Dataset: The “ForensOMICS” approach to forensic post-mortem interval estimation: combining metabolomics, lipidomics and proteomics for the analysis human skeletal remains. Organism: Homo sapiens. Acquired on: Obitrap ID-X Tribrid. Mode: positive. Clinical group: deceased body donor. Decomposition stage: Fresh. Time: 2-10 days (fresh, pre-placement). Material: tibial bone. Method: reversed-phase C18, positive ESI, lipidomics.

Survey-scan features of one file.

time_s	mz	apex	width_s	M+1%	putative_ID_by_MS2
133	520.340	5.0e6	6	29	LPC 18:2, C26H50NO7P [M+H]+
135	697.754	1.7e7	3	52
135	546.400	6.2e6	6	36	C29H56NO8+
137	502.374	4.9e6	4	28
139	515.551	4.6e7	6	37
140	530.347	7.6e6	5	36
143	620.367	9.8e6	3	39
143	556.442	8.7e6	3	29
143	400.343	6.6e6	6	28	CAR 16:0, C23H45NO4 [M+H]+
143	600.468	5.0e6	7	35
143	821.570	4.0e6	5	100
143	702.536	3.3e6	7	28
143	664.394	3.2e6	6	54	PC 28:7, C36H58NO8P [M+H]+
144	496.340	2.4e8	5	28
144	518.322	1.9e7	5	24
144	426.358	1.1e7	6	31	C25H48NO4+
144	512.416	6.6e6	7	27
144	799.557	4.2e6	9	74
147	522.355	6.0e7	7	28	LPC 18:1, C26H52NO7P [M+H]+
147	576.341	6.9e6	7	36
147	468.390	6.0e6	5	27
147	777.544	4.7e6	7	84
147	544.337	4.4e6	6	29
150	711.505	1.0e7	7	82
150	733.518	9.5e6	7	98
150	532.315	9.2e6	4	34
150	755.531	6.7e6	6	76
150	614.484	5.1e6	4	32
150	424.364	4.0e6	6	21
150	570.457	3.9e6	14	32
150	658.510	3.6e6	10	39
153	480.345	3.6e6	6	27	C24H51NO6P+
153	689.492	1.0e7	8	85
154	667.479	1.0e7	8	70
154	526.431	3.8e6	19	-
154	488.289	4.9e6	5	34
155	645.466	1.0e7	9	71
156	482.361	8.0e6	6	-	C24H53NO6P+
158	508.376	9.6e6	6	33
159	623.452	1.2e7	7	72
159	480.369	5.9e6	12	29
159	601.439	1.2e7	5	75
159	579.426	9.1e6	8	64
159	482.406	5.1e6	5	25
159	546.400	4.5e6	4	33
162	557.413	9.2e6	6	62
162	360.311	6.4e6	5	20
162	438.379	3.6e6	9	24
165	535.400	7.0e6	6	60
165	857.598	3.1e6	7	91
167	524.371	1.1e8	7	30	LPC 18:0, C26H54NO7P [M+H]+
167	546.353	6.9e6	5	30
168	513.387	5.0e6	7	56
169	491.374	4.6e6	6	53
169	835.585	4.5e6	8	106
169	548.393	3.6e6	5	84
169	563.068	3.4e6	7	77
171	791.560	1.3e7	6	85
171	813.572	8.8e6	6	92
171	964.713	4.8e6	2	55	C48H102NO17+
171	920.687	4.7e6	6	53
175	747.534	1.8e7	7	81
175	769.547	1.2e7	6	89
175	482.325	5.2e6	5	27
175	876.661	3.6e6	4	54
177	725.521	1.8e7	8	76
180	681.494	2.6e7	5	69
180	703.507	2.4e7	6	72
180	788.609	4.2e6	3	49
180	832.635	3.3e6	7	44
184	659.481	1.7e7	9	70
185	637.468	2.0e7	7	72
188	615.455	1.7e7	9	25
190	615.957	1.2e7	8	11
192	593.442	1.8e7	7	64
192	452.520	6.7e6	5	35
192	1168.849	4.1e6	6	-
193	544.421	3.3e6	9	33	C30H58NO7+
194	571.429	1.5e7	7	70
197	549.416	1.4e7	7	61
197	1080.797	1.1e7	2	64
197	1124.823	7.1e6	3	58
197	835.586	3.4e6	2	89
197	814.075	3.4e6	2	17
197	691.512	3.1e6	15	43	C39H72NaO8+
201	527.403	1.2e7	7	65
201	1036.771	8.2e6	5	62
203	992.745	7.6e6	5	57
204	505.390	9.5e6	6	61
207	948.719	5.6e6	8	56
208	483.377	3.9e6	8	52
211	904.693	9.6e6	5	54
216	860.666	5.5e6	6	45
220	816.640	7.6e6	5	46
224	772.614	3.3e6	6	47
240	368.426	5.2e6	7	27
243	640.536	3.5e6	3	44
270	419.316	5.9e7	21	30
270	859.605	1.5e7	15	59	C52H84NaO8+
275	464.374	5.9e7	2	31
275	441.298	3.1e7	24	27
275	668.546	3.1e6	12	46
288	812.624	3.9e6	8	54
289	441.298	2.3e7	4	34
289	859.605	8.6e6	2	56
289	843.593	5.2e6	4	51
289	838.639	4.9e6	10	53
289	817.579	4.1e6	5	54
289	455.314	3.5e6	4	29
316	675.543	2.3e7	7	41	C37H75N2O6P [M+H]+
323	701.559	1.6e7	6	42	C39H78N2O6P+
323	814.075	4.4e6	2	60
323	658.511	4.1e6	2	-
323	654.566	4.0e6	4	37
323	836.088	3.9e6	2	21
323	799.559	3.4e6	2	41
323	948.718	3.4e6	2	51
323	992.744	3.3e6	2	61
323	857.599	3.2e6	2	106
327	427.379	3.0e7	5	30	C26H51O4+
327	449.361	7.6e6	6	29
327	444.405	4.7e6	6	26	C26H54NO4+
327	472.436	6.1e7	5	30
330	813.573	6.1e6	4	45
330	835.586	4.8e6	4	97
330	614.484	4.3e6	4	-
330	658.510	4.0e6	12	-
330	778.046	3.7e6	4	19
330	858.100	3.5e6	2	-
330	1080.797	3.5e6	3	58
330	1036.771	3.4e6	3	52
330	904.691	3.3e6	4	58
330	1124.823	3.2e6	3	65
330	860.666	3.1e6	4	-
336	652.551	5.7e6	12	-
336	680.582	4.8e6	10	41
336	431.353	4.0e6	5	34	C28H47O3+
342	531.408	1.1e8	7	33	C30H59O5S+
342	576.466	6.8e7	7	36	C32H66NO5S+
342	1083.790	6.0e6	4	73
342	1061.808	3.3e6	3	68
342	553.390	1.4e7	7	33
344	678.567	5.0e6	13	49
351	690.562	5.4e6	6	-
353	689.559	1.1e7	7	-
353	652.551	4.6e6	9	43
358	678.566	8.7e6	8	46
358	633.508	4.0e6	8	39
363	719.569	3.9e6	6	43
368	822.644	4.1e6	15	54
378	824.659	5.1e6	11	54
378	726.523	4.7e6	3	-
378	656.581	4.4e6	5	43
380	654.566	7.3e6	8	47	C39H72O6 [M+NH4]+
381	682.597	4.3e6	7	46
383	706.538	5.9e6	6	45	C38H76NO8P [M+H]+
386	703.574	3.9e8	5	44
386	725.556	2.4e7	6	42
390	732.553	1.5e7	6	48
390	782.569	6.1e6	5	53
395	824.660	9.7e6	7	52
395	729.591	8.3e6	6	49	C41H81N2O6P [M+H]+
395	798.644	4.8e6	9	49
395	1194.816	6.7e6	4	85
395	852.690	4.2e6	6	57
395	796.629	3.8e6	8	52
401	758.569	5.0e7	6	47	C42H81NO8P+
401	680.582	4.5e6	7	46
401	505.390	3.6e6	39	-
406	784.585	6.7e6	6	49
407	510.488	3.3e6	5	36	Cer 32:1;O2, C32H63NO3 [M+H]+
409	705.590	3.9e7	6	44	C39H82N2O6P+
414	536.504	4.1e6	6	42	C34H65NO3 [M+H]+
417	717.591	1.9e7	6	45
418	536.166	3.3e6	6	-
422	808.665	4.6e6	11	52
422	836.696	3.3e6	8	59
422	746.565	3.2e6	10	-
428	936.748	7.3e6	9	60
428	964.779	6.3e6	11	-
428	938.763	5.5e6	7	50
428	908.718	4.6e6	6	57
428	866.706	3.8e6	9	-
428	966.793	3.4e6	11	-
428	840.691	3.2e6	6	65
428	910.731	3.2e6	6	61
431	962.764	6.1e6	13	55
431	934.733	5.7e6	9	61
431	892.722	4.9e6	9	59
431	633.507	4.3e6	4	37
431	965.783	3.9e6	11	-
431	1036.771	3.7e6	6	71
431	1080.797	3.6e6	6	67
431	1124.823	3.4e6	6	76
431	894.736	3.4e6	10	68
431	1168.850	3.2e6	6	74
432	628.551	4.2e6	8	42
434	656.582	4.0e6	6	45
438	682.598	6.5e6	8	53
438	654.567	5.6e6	9	48
